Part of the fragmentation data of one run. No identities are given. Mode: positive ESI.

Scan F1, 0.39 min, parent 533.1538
> [362.0963,999]
> [272.0653,387]
> [353.0913,385]
> [191.0382,382]
> [263.0582,267]
> [321.0487,210]
> [200.0424,206]
> [281.0690,198]
> [182.0319,179]
> [344.0864,131]
> [279.0368,109]
> [261.0270,92]
> [242.0551,59]
> [161.0279,43]
> [363.0954,43]

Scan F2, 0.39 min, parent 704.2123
> [365.1046,999]
> [362.0958,351]
> [163.0594,136]
> [366.1093,66]
> [325.1125,62]
> [353.0898,59]
> [145.0486,45]

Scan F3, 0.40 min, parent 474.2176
> [132.1013,999]
> [86.0973,107]
> [133.1038,102]
> [145.0494,96]
> [163.0552,56]

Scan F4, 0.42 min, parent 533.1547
> [362.0959,999]
> [272.0637,453]
> [353.0910,339]
> [191.0375,312]
> [281.0697,301]
> [263.0603,285]
> [200.0436,246]
> [182.0322,168]
> [344.0861,144]
> [279.0373,120]
> [321.0498,115]
> [363.0985,90]
> [363.0573,62]
> [381.0704,59]
> [261.0266,57]

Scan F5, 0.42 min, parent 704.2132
> [365.1049,999]
> [362.0963,391]
> [163.0594,155]
> [353.0906,74]
> [366.1094,58]
> [325.1121,54]
> [145.0492,45]

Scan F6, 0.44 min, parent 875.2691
> [362.0961,999]
> [533.1536,105]
> [363.1000,65]
> [533.6550,46]
> [353.0913,43]

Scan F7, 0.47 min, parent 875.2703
> [362.0963,999]
> [533.1546,113]
> [363.0995,73]
> [353.0909,54]
> [533.6534,49]

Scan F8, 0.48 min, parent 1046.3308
> [362.0960,999]
> [533.1531,410]
> [533.6576,198]
> [365.1023,87]
> [363.1005,86]
> [534.1564,82]
> [325.1118,52]

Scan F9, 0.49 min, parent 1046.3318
> [362.0967,999]
> [533.1538,400]
> [533.6547,142]
> [365.1054,104]
> [363.0968,95]
> [163.0588,42]

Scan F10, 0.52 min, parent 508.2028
> [120.0804,999]
> [166.0860,603]
> [365.1029,216]
> [149.0623,88]
> [121.0840,78]
> [167.0822,77]
> [279.0385,48]
> [204.0897,46]
> [261.0288,44]
> [264.0650,43]

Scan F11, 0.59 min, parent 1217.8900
> [362.0968,999]
> [533.1531,456]
> [533.6557,312]
> [363.0984,145]
> [534.1569,130]
> [876.2979,60]
> [704.2061,60]
> [365.1045,55]
> [535.1558,50]
> [704.7052,50]
> [343.1216,48]
> [325.1129,48]

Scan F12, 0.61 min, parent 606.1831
> [362.0958,999]
> [264.0670,468]
> [353.0909,363]
> [272.0665,237]
> [263.0591,208]
> [200.0444,204]
> [365.1067,193]
> [281.0691,167]
> [435.1281,157]
> [354.0999,137]
> [191.0402,134]
> [321.0533,87]
> [405.0785,77]
> [332.0911,67]
> [219.0135,55]
> [435.0332,55]
> [270.0031,55]
> [284.0677,53]

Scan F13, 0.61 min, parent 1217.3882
> [362.0972,999]
> [533.1534,809]
> [533.6561,308]
> [534.1586,145]
> [876.2874,94]
> [365.1039,93]
> [363.0974,88]
> [704.7151,81]
> [360.1494,66]
> [705.2133,59]
> [343.1230,55]
> [704.2062,50]

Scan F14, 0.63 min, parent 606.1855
> [362.0960,999]
> [353.0957,205]
> [191.0397,198]
> [435.1209,155]
> [281.0725,146]
> [263.0625,145]
> [264.0709,145]
> [272.0659,144]
> [344.0867,109]
> [200.0419,97]
> [332.0766,77]
> [273.0719,62]
> [365.0992,53]
> [321.0475,52]
> [97.0288,49]
> [163.0559,45]
> [182.0292,45]
> [308.0631,43]

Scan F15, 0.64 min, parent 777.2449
> [362.0970,999]
> [435.1237,782]
> [264.0682,168]
> [433.0266,140]
> [363.0975,118]
> [397.0514,104]
> [276.9998,99]
> [353.0921,99]
> [337.0214,93]
> [295.0140,68]
> [435.0152,59]
> [484.1060,50]
> [413.0198,48]
> [281.0716,46]
> [437.1439,44]
> [436.1353,43]
> [399.0368,42]
> [265.0669,42]

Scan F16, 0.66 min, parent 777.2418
> [435.1252,999]
> [362.0965,727]
> [436.1285,270]
> [433.0206,262]
> [264.0648,257]
> [353.0881,233]
> [277.0018,176]
> [397.0416,141]
> [435.0244,108]
> [415.0518,104]
> [337.0196,98]
> [436.0101,95]
> [278.0021,72]
> [572.1030,65]
> [281.0658,58]
> [363.0943,56]
> [434.0210,46]
> [200.0395,41]

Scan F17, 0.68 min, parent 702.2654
> [362.0961,999]
> [163.0594,345]
> [353.0909,135]
> [325.1111,124]
> [365.1050,111]
> [145.0490,104]
> [272.0670,81]
> [363.0992,79]
> [281.0681,58]
> [127.0374,44]

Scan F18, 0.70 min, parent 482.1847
> [140.0664,999]
> [141.0699,240]
> [365.1192,134]
> [282.9870,80]
> [143.0279,76]
> [262.0167,76]
> [127.0343,71]
> [205.0468,69]
> [176.9992,65]
> [349.0745,65]
> [240.0246,63]
> [261.0262,63]
> [128.9843,62]
> [285.0364,59]
> [363.1016,59]
> [273.0585,52]

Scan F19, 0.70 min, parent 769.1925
> [483.0967,999]
> [427.0771,685]
> [603.1379,642]
> [279.0387,574]
> [321.0450,482]
> [393.0715,289]
> [622.0368,279]
> [261.0255,220]
> [604.1478,165]
> [484.1017,158]
> [428.0963,152]
> [543.1279,138]
> [365.1006,128]
> [307.0303,114]
> [322.0571,110]
> [430.0382,110]
> [301.0479,85]
> [170.9989,72]

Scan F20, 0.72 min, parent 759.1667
> [483.1017,999]
> [321.0511,883]
> [603.1433,565]
> [417.0434,467]
> [279.0395,456]
> [435.0560,368]
> [393.0677,328]
> [261.0315,163]
> [419.0507,161]
> [441.0923,130]
> [484.0974,124]
> [604.1423,112]
> [437.0571,102]
> [436.0642,100]
> [365.1132,97]
> [543.1250,96]
> [140.0675,93]
> [279.9964,92]

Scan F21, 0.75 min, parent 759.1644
> [483.1015,999]
> [279.0372,571]
> [321.0520,534]
> [603.1434,493]
> [435.0587,332]
> [261.0265,296]
> [419.0475,295]
> [484.1032,227]
> [418.0581,183]
> [417.0487,171]
> [393.0676,165]
> [437.0656,131]
> [604.1428,98]
> [543.1279,93]
> [420.0484,91]
> [333.1236,82]
> [281.0648,80]
> [485.1160,80]

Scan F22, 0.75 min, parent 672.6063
> [362.0968,999]
> [191.0409,468]
> [353.0919,275]
> [281.0718,275]
> [263.0616,224]
> [272.0636,216]
> [279.0369,185]
> [321.0485,183]
> [182.0344,178]
> [251.0608,131]
> [363.0913,130]
> [622.0288,110]
> [200.0409,103]
> [318.9963,85]
> [182.1340,79]
> [178.0343,78]
> [364.0850,78]
> [299.0248,72]

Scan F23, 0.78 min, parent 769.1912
> [483.1017,999]
> [321.0473,869]
> [279.0399,506]
> [365.1021,420]
> [427.0701,348]
> [603.1490,275]
> [261.0341,259]
> [262.0261,128]
> [381.0686,101]
> [399.0877,99]
> [604.1614,92]
> [429.0831,89]
> [393.0853,88]
> [428.0874,84]
> [623.0384,83]
> [445.5002,77]
> [366.1082,76]
> [601.1039,76]

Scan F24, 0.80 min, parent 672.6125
> [362.0950,999]
> [353.0909,358]
> [272.0634,349]
> [281.0723,252]
> [363.1020,221]
> [279.0344,192]
> [321.0476,175]
> [263.0591,159]
> [200.0430,150]
> [191.0403,142]
> [242.0536,126]
> [354.0944,87]
> [622.0398,70]
> [182.0328,69]
> [483.1005,68]
> [312.0342,68]
> [296.9976,67]
> [344.0937,66]

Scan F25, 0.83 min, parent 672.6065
> [362.0977,999]
> [272.0644,901]
> [353.0944,577]
> [281.0689,348]
> [263.0586,268]
> [191.0381,267]
> [200.0417,259]
> [321.0467,249]
> [279.0390,202]
> [365.1047,184]
> [344.0840,176]
> [127.0394,166]
> [622.0392,137]
> [363.1121,115]
> [182.0311,102]
> [261.0341,98]
> [377.0124,92]
> [366.9848,87]

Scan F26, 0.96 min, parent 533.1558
> [362.0963,999]
> [353.0891,589]
> [272.0695,422]
> [191.0418,338]
> [344.0855,263]
> [263.0609,245]
> [261.0275,238]
> [281.0701,225]
> [279.0359,224]
> [201.0396,123]
> [273.0693,116]
> [365.1088,94]
> [334.2197,93]
> [332.0810,92]
> [224.0436,86]
> [98.9712,80]
> [381.0767,69]
> [200.0417,67]

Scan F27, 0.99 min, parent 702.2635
> [362.0970,999]
> [163.0610,507]
> [365.1034,369]
> [145.0476,282]
> [325.1137,228]
> [353.0926,199]
> [644.0091,124]
> [263.0602,102]
> [272.0594,99]
> [281.0774,92]
> [191.0352,82]
> [364.0951,75]
> [343.1232,72]
> [282.0837,66]
> [441.0958,61]
> [400.0373,60]
> [361.7140,56]
> [350.0024,55]

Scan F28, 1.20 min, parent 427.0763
> [279.0364,999]
> [261.0270,408]
> [158.9976,223]
> [219.0139,135]
> [195.0150,133]
> [177.0042,131]
> [213.0119,129]
> [280.0449,118]
> [237.0296,115]
> [360.2415,101]
> [308.0620,100]
> [337.2036,98]
> [170.9998,96]
> [279.9964,91]
> [134.9955,87]
> [297.0414,86]
> [189.0041,85]
> [365.0966,83]

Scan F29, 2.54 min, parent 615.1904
> [337.1054,999]
> [338.1105,220]
> [301.0744,124]

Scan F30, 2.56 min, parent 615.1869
> [337.1054,999]
> [338.1064,208]
> [301.0743,121]

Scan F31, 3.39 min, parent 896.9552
> [371.2284,999]
> [116.0702,617]
> [129.1031,394]
> [868.1857,388]
> [197.1632,329]
> [298.1804,231]
> [185.0926,206]
> [343.2339,201]
> [211.1413,192]
> [896.9572,171]
> [441.2100,170]
> [372.2340,160]
> [240.1340,154]
> [181.1339,141]
> [868.4253,141]
> [84.0840,132]
> [101.0732,130]
> [850.9269,129]

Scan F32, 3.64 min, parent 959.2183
> [286.1759,999]
> [183.1481,312]
> [211.1441,307]
> [287.1793,233]
> [858.4050,66]
> [858.9140,59]
> [189.1257,50]
> [184.1526,43]
> [385.2434,42]

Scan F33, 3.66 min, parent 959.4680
> [286.1748,999]
> [183.1473,293]
> [211.1430,178]
> [287.1801,135]
> [859.4253,57]
> [171.1099,55]
> [858.4020,55]
> [288.1797,49]
> [212.1497,43]
> [258.1177,40]

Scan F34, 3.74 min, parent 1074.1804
> [286.1761,999]
> [211.1435,254]
> [183.1480,197]
> [979.4605,138]
> [287.1794,121]
> [385.2420,104]
> [846.0339,82]
> [212.1479,74]
> [286.2379,64]
> [1032.7449,63]
> [189.1214,57]
> [775.3282,57]
> [644.8334,51]
> [978.7975,50]
> [184.1508,50]
> [386.2469,50]
> [903.0636,48]
> [268.1642,47]

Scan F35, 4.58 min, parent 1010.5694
> [325.1870,999]
> [169.1341,727]
> [396.2231,722]
> [622.3889,647]
> [509.3039,563]
> [572.3246,500]
> [211.1463,493]
> [415.2603,493]
> [862.4744,481]
> [298.1772,476]
> [197.1288,467]
> [230.1126,455]
> [280.1628,448]
> [448.2340,438]
> [205.1187,434]
> [427.2367,369]
> [729.4025,353]
> [735.4744,348]

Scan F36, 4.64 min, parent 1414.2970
> [310.2104,999]
> [183.1498,820]
> [213.1615,581]
> [423.2989,542]
> [453.2449,538]
> [552.3090,488]
> [354.1772,478]
> [1414.3143,477]
> [226.1139,414]
> [185.1621,394]
> [1361.3026,337]
> [211.1431,325]
> [862.4713,320]
> [1361.7507,291]
> [1361.5015,218]
> [184.1493,211]
> [1144.6334,191]
> [1362.0131,188]

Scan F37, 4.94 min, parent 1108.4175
> [345.1788,999]
> [226.1175,662]
> [436.2561,236]
> [780.4262,207]
> [211.1403,204]
> [555.2970,168]
> [781.4195,162]
> [183.1514,155]
> [227.1290,150]
> [470.2436,115]
> [1062.6064,113]
> [168.0693,105]
> [138.0509,104]
> [248.1302,101]
> [337.1079,99]
> [393.2754,99]
> [322.1843,97]
> [437.2588,95]

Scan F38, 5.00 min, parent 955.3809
> [226.1167,999]
> [211.1427,417]
> [436.2553,257]
> [183.1462,220]
> [323.1711,188]
> [354.1882,181]
> [198.1256,175]
> [120.0835,160]
> [511.2861,157]
> [227.1011,153]
> [829.4288,147]
> [129.0995,140]
> [566.2956,135]
> [282.1831,132]
> [340.1734,128]
> [245.1276,125]
> [309.1901,125]
> [473.7767,124]

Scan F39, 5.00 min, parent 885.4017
> [226.1187,999]
> [183.1486,502]
> [323.1743,385]
> [110.0731,311]
> [211.1463,309]
> [268.1610,302]
> [507.2215,290]
> [233.1265,283]
> [354.1762,279]
> [136.0748,243]
> [440.2517,240]
> [308.1944,208]
> [115.0851,204]
> [550.3185,195]
> [227.1164,190]
> [226.1586,186]
> [716.3533,176]
> [470.2437,171]

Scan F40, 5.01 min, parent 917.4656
> [226.1181,999]
> [211.1441,932]
> [183.1480,800]
> [323.1691,686]
> [624.3706,499]
> [354.1804,453]
> [340.1614,355]
> [453.2424,347]
> [436.2532,315]
> [233.1267,303]
> [227.1229,287]
> [197.1258,270]
> [226.1544,267]
> [200.1358,238]
> [550.3371,233]
> [198.1231,232]
> [697.3669,229]
> [511.2841,225]

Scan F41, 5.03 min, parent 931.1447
> [226.1176,999]
> [183.1501,428]
> [211.1409,372]
> [245.1281,366]
> [227.1226,361]
> [268.1635,359]
> [624.3663,242]
> [453.2432,240]
> [129.1042,240]
> [323.1685,233]
> [437.2182,224]
> [136.0782,221]
> [169.0974,219]
> [282.1821,211]
> [354.1770,207]
> [217.1329,207]
> [199.1254,201]
> [716.3609,198]

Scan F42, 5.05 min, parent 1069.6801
> [226.1178,999]
> [183.1469,580]
> [211.1437,311]
> [436.2592,308]
> [323.1736,257]
> [327.1669,240]
> [624.3699,223]
> [169.1368,212]
> [640.3726,206]
> [1059.6232,194]
> [470.2434,191]
> [309.1561,187]
> [511.2889,176]
> [115.0856,174]
> [697.3660,171]
> [946.5338,162]
> [598.3022,157]
> [753.4395,153]

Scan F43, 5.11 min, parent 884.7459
> [226.1179,999]
> [183.1473,543]
> [211.1443,480]
> [436.2543,319]
> [198.1234,255]
> [533.3016,219]
> [323.1698,210]
> [115.0850,206]
> [217.1387,198]
> [453.2435,194]
> [268.1628,187]
> [227.1074,186]
> [507.2307,175]
> [341.1824,175]
> [354.1808,173]
> [511.2909,166]
> [309.1574,164]
> [753.4415,155]

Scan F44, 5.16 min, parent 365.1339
> [237.1004,999]
> [219.0911,233]
> [201.0800,199]
> [183.0660,181]
> [238.0997,104]
> [325.0770,66]
> [189.0412,59]
> [182.9612,56]
> [247.1519,48]
> [132.9343,45]
> [307.0584,43]
> [307.1296,43]
> [211.0136,42]
> [260.1167,42]
> [203.0545,41]
> [221.9411,41]
> [185.9844,41]

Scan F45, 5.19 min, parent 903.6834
> [226.1169,999]
> [211.1431,642]
> [183.1482,637]
> [169.1301,379]
> [323.1682,323]
> [354.1733,277]
> [453.2464,277]
> [197.1300,247]
> [507.2255,241]
> [205.1182,235]
> [217.1326,213]
> [353.2169,197]
> [209.0933,189]
> [309.1577,187]
> [110.0700,185]
> [231.1117,172]
> [624.3713,171]
> [511.2891,164]

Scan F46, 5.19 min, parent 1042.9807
> [226.1169,999]
> [211.1422,457]
> [323.1727,385]
> [183.1477,382]
> [198.1226,278]
> [436.2540,264]
> [204.0862,229]
> [473.2404,229]
> [340.1599,219]
> [327.1748,213]
> [169.1307,208]
> [169.0965,198]
> [624.3714,187]
> [410.2390,181]
> [470.2442,181]
> [396.2271,172]
> [136.0775,171]
> [480.3156,171]

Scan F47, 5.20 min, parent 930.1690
> [226.1176,999]
> [211.1457,369]
> [453.2393,251]
> [323.1707,192]
> [245.1276,191]
> [169.1320,182]
> [391.2309,170]
> [268.1660,165]
> [217.1308,161]
> [453.2792,160]
> [298.1669,142]
> [583.3329,131]
> [507.2211,129]
> [136.0771,128]
> [183.1476,127]
> [511.2880,125]
> [309.1603,120]
> [640.3834,120]

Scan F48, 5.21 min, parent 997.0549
> [226.1185,999]
> [211.1431,714]
> [183.1487,627]
> [323.1739,345]
> [624.3723,344]
> [268.1640,320]
> [354.1778,300]
> [286.1386,284]
> [729.3972,284]
> [436.2557,274]
> [198.1236,268]
> [339.2038,253]
> [381.2135,234]
> [511.2867,231]
> [268.1312,212]
> [399.2237,210]
> [507.2169,210]
> [227.1200,209]

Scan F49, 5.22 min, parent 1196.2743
> [226.1174,999]
> [436.2566,746]
> [399.2224,745]
> [381.2134,681]
> [268.1275,579]
> [183.1490,508]
> [211.1436,469]
> [286.1404,388]
> [598.3002,373]
> [1143.6475,360]
> [1144.6504,324]
> [511.2847,322]
> [327.1654,301]
> [697.3673,301]
> [599.3085,284]
> [323.1686,282]
> [624.3682,278]
> [784.9444,265]

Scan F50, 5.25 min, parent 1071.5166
> [226.1174,999]
> [211.1448,765]
> [323.1683,457]
> [227.1195,452]
> [183.1472,451]
> [436.2476,404]
> [624.3739,360]
> [354.1757,291]
> [226.1537,247]
> [480.3155,241]
> [340.1726,229]
> [640.3901,212]
> [410.2427,211]
> [453.2489,196]
> [511.2859,193]
> [470.2419,190]
> [922.4816,188]
> [598.2957,183]

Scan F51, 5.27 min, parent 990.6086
> [226.1178,999]
> [211.1420,485]
> [183.1485,415]
> [169.1352,288]
> [323.1704,283]
> [136.0761,270]
> [227.1201,219]
> [245.1285,212]
> [327.1669,205]
> [198.1255,203]
> [436.2616,189]
> [511.2845,186]
> [217.1329,180]
> [410.2439,173]
> [339.2021,172]
> [309.1567,162]
> [268.1677,160]
> [226.1550,157]

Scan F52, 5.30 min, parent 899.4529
> [226.1188,999]
> [211.1448,568]
> [183.1483,512]
> [323.1728,411]
> [198.1220,401]
> [197.1280,381]
> [169.1325,339]
> [436.2521,233]
> [453.2458,226]
> [354.1760,211]
> [410.2394,206]
> [566.3248,202]
> [327.1675,177]
> [549.3206,177]
> [261.1273,174]
> [515.7683,174]
> [776.4628,173]
> [101.0694,168]

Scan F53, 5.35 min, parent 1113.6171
> [226.1173,999]
> [183.1479,528]
> [211.1431,421]
> [410.2371,350]
> [453.2393,252]
> [323.1727,246]
> [198.1230,220]
> [354.1792,211]
> [367.2329,207]
> [436.2568,199]
> [268.1657,198]
> [511.2835,198]
> [624.3707,194]
> [169.1313,189]
> [566.3314,184]
> [625.3729,184]
> [598.3060,182]
> [282.1772,173]

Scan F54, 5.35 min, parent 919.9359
> [226.1189,999]
> [198.1219,474]
> [183.1487,453]
> [598.3097,400]
> [323.1740,286]
> [110.0691,269]
> [624.3711,252]
> [169.1287,242]
> [197.1314,219]
> [863.9477,193]
> [159.0879,192]
> [344.1933,191]
> [372.1541,186]
> [322.1763,184]
> [327.1839,176]
> [336.1703,171]
> [577.3121,170]
> [365.1993,163]

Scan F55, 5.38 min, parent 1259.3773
> [226.1180,999]
> [436.2496,357]
> [211.1416,349]
> [410.2412,274]
> [268.1607,272]
> [911.4955,236]
> [169.1333,233]
> [323.1746,230]
> [226.1488,207]
> [624.3717,196]
> [1143.6249,195]
> [363.1685,195]
> [1144.6355,191]
> [566.3312,189]
> [578.3146,182]
> [309.1547,173]
> [621.3402,168]
> [1074.5547,167]

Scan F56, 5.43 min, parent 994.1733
> [226.1169,999]
> [183.1490,532]
> [211.1438,364]
> [227.1225,334]
> [410.2397,287]
> [198.1217,282]
> [226.1529,250]
> [624.3644,250]
> [268.1681,222]
> [453.2445,203]
> [436.2464,190]
> [205.1196,190]
> [340.1588,184]
> [260.1019,174]
> [207.1129,172]
> [549.3468,158]
> [455.2495,152]
> [197.1261,151]

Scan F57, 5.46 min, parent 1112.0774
> [226.1175,999]
> [211.1460,390]
> [183.1481,334]
> [268.1662,302]
> [323.1675,272]
> [410.2332,261]
> [453.2433,239]
> [436.2583,234]
> [324.2263,216]
> [624.3772,191]
> [465.2148,173]
> [354.1734,168]
> [129.1001,166]
> [325.1889,151]
> [245.1287,148]
> [480.3141,147]
> [340.1564,145]
> [207.1138,143]

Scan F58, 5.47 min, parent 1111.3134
> [226.1172,999]
> [183.1486,355]
> [211.1480,312]
> [367.2339,209]
> [410.2411,179]
> [578.2991,163]
> [436.2598,159]
> [226.1576,157]
> [268.1669,153]
> [1059.6040,152]
> [282.1790,150]
> [552.3156,147]
> [453.2477,144]
> [198.1224,142]
> [625.3813,133]
> [136.0727,124]
> [324.2282,121]
> [327.1660,116]

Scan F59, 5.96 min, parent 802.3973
> [337.2731,999]
> [556.3062,919]
> [152.0686,240]
> [538.2974,203]
> [557.3044,177]
> [586.3164,147]
> [338.2769,147]
> [220.0385,103]
> [122.0586,102]
> [140.0695,101]
> [294.0673,90]
> [587.3153,90]
> [766.4046,90]
> [558.3133,89]
> [604.3271,70]
> [250.0405,62]
> [206.0978,57]
> [478.2802,52]

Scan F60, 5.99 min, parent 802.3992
> [556.3016,999]
> [337.2734,752]
> [557.3109,365]
> [220.0364,265]
> [294.0724,230]
> [586.3126,227]
> [140.0718,218]
> [338.2773,214]
> [538.2985,182]
> [152.0697,149]
> [539.3005,146]
> [766.3750,116]
> [188.0924,111]
> [350.1419,79]
> [604.3316,76]
> [122.0587,75]
> [153.0725,67]
> [478.2965,67]

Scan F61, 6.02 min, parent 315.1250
> [149.0589,999]
> [105.0321,309]
> [150.0588,147]
> [211.9165,98]
> [152.9864,65]
> [165.0156,64]
> [224.0316,63]
> [238.0809,62]
> [295.1853,59]
> [201.9133,56]
> [174.1247,55]
> [106.0349,53]
> [203.1097,53]
> [217.1273,52]
> [150.1046,51]
> [200.9424,51]
> [116.9632,48]
> [193.0990,48]

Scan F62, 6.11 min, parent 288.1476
> [265.1314,999]
> [247.1198,752]
> [211.0969,279]
> [229.1115,242]
> [266.1378,195]
> [283.1427,154]
> [230.1103,103]
> [248.1289,84]
> [176.9812,77]
> [284.1483,64]
> [227.0758,63]
> [247.0884,60]
> [233.0956,60]
> [204.0321,52]
> [119.0585,50]
> [94.0719,47]
> [245.0678,46]
> [255.1611,46]

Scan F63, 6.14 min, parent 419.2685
> [265.1316,999]
> [247.1199,522]
> [229.1099,180]
> [283.1391,127]
> [211.0992,122]
> [248.1208,92]
> [266.1386,78]

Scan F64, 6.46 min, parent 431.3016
> [223.0489,999]
> [275.1532,961]
> [349.1884,819]
> [331.1790,630]
> [167.0213,538]
> [203.1105,457]
> [149.0113,412]
> [293.1629,403]
> [294.1942,385]
> [131.0006,312]
> [112.0277,273]
> [257.1425,269]
> [239.1303,197]
> [350.1942,190]
> [257.2086,159]
> [294.6939,131]
> [276.1569,124]
> [332.1805,114]

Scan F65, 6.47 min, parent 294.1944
> [275.1516,999]
> [167.0224,578]
> [149.0111,400]
> [257.1429,334]
> [239.1302,230]
> [131.0021,196]
> [223.0492,165]
> [276.1535,138]
> [112.0269,127]
> [257.2159,66]
> [185.0337,60]
> [258.1411,56]
> [109.1038,50]

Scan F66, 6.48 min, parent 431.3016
> [223.0488,999]
> [275.1516,835]
> [349.1885,834]
> [331.1781,680]
> [149.0106,457]
> [167.0219,423]
> [293.1639,380]
> [257.1396,348]
> [294.1956,312]
> [203.1098,297]
> [131.0011,280]
> [112.0278,229]
> [239.1332,212]
> [257.2112,150]
> [332.1814,123]
> [350.1934,122]
> [212.1173,100]
> [109.0997,84]

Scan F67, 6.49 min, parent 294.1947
> [275.1519,999]
> [167.0216,548]
> [149.0111,337]
> [257.1433,330]
> [131.0010,292]
> [223.0493,267]
> [276.1585,140]
> [239.1305,96]
> [185.0311,87]
> [112.9925,69]
> [257.2103,66]
> [279.1479,61]
> [95.0860,53]
> [132.0042,51]
> [277.1536,40]

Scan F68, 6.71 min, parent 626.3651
> [623.0320,999]
> [624.0304,407]
> [339.2878,155]
> [136.0735,106]
> [154.0846,86]
> [541.0119,74]
> [340.2969,74]
> [234.0533,72]
> [572.3263,65]
> [190.1059,49]
> [477.9944,49]
> [622.0344,48]
> [540.0087,42]
> [335.1914,42]

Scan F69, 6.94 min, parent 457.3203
> [275.1530,999]
> [293.1628,480]
> [257.1425,223]
> [276.1568,147]
> [239.1314,125]
> [277.1853,79]
> [311.1740,70]
> [294.1682,62]

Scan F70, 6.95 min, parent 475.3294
> [275.1523,999]
> [293.1636,415]
> [257.1429,216]
> [276.1551,116]
> [239.1304,93]
> [311.1728,60]
> [294.1665,45]

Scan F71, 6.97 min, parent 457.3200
> [275.1527,999]
> [293.1637,465]
> [257.1424,200]
> [276.1577,125]
> [239.1322,99]
> [294.1660,61]
> [277.1879,59]
> [311.1750,47]

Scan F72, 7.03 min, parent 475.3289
> [275.1521,999]
> [293.1632,386]
> [257.1398,177]
> [276.1567,119]
> [239.1319,100]
> [311.1687,75]

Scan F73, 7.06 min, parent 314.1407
> [275.1525,999]
> [293.1636,471]
> [149.0601,300]
> [257.1420,257]
> [105.0328,235]
> [276.1597,135]
> [239.1310,112]
> [311.1725,70]
> [205.0629,66]
> [294.1627,61]
> [178.9778,50]
> [257.3034,50]
> [291.1215,50]
> [103.0567,48]
> [106.0381,46]
> [233.1056,46]
> [116.0055,45]
> [251.0454,45]

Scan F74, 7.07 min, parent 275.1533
> [275.1524,999]
> [257.1426,327]
> [239.1344,142]
> [240.1378,63]
> [258.1465,56]
> [84.9604,32]
> [165.0101,24]
> [161.0671,22]
> [240.0720,20]
> [179.0629,20]
> [199.1177,19]
> [173.0791,18]
> [183.0638,17]
> [257.2591,16]
> [149.0441,16]
> [243.1269,14]
> [150.0605,14]
> [273.1584,14]

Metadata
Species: Homo sapiens
Mass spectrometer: maXis
Sample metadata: method: positive ESI, C18 RP-UPLC, maXis Impact, 5 uL injection; material: breast milk; extract: methanol-water (4:1); clinical group: healthy
